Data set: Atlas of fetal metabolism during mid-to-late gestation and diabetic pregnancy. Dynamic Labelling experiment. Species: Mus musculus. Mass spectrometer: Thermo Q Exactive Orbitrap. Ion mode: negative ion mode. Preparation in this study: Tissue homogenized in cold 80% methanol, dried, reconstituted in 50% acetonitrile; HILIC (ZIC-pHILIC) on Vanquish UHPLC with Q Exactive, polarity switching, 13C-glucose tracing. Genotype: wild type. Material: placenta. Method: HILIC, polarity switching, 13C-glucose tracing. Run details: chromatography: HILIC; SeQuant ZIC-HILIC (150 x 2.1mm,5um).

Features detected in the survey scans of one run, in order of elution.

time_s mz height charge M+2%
981 187.9332 3.6e4 - -
981 415.8359 3.1e4 - -
981 434.8118 2.8e4 - -
981 481.8067 2.5e4 - -
981 282.9025 2.4e4 - -
981 497.7807 2.2e4 - -
981 660.7166 2.2e4 - -
981 124.0060 2.1e4 - -
981 588.7402 1.9e4 - -
981 480.7844 1.4e4 - -
981 400.8303 1.4e4 - -
985 472.8069 9.5e4 - -
985 253.9054 6.6e4 - -
985 538.7775 5.0e4 - -
985 578.7708 2.6e4 - -
985 644.7417 2.3e4 - -
985 466.8016 2.2e4 - -
985 388.8648 1.7e4 - -
985 288.8949 1.7e4 - -
985 280.8817 1.5e4 - -
985 515.8934 1.3e4 - -
985 620.7366 1.3e4 - -
985 250.9181 1.3e4 - -
985 256.9235 1.2e4 - -
985 672.7245 1.0e4 - -
988 456.8333 1.1e5 - -
988 293.8980 8.9e4 - -
988 359.8693 6.9e4 - -
988 522.8033 4.9e4 - -
988 562.7964 2.6e4 - -
988 327.9843 2.5e4 - -
988 572.7669 2.4e4 - -
988 628.7680 2.3e4 - -
988 465.8325 2.1e4 - -
988 399.8624 2.1e4 - -
988 284.8977 1.9e4 - -
988 504.8031 1.8e4 - -
988 240.8890 1.7e4 - -
988 404.8379 1.7e4 - -
988 332.8667 1.6e4 - -
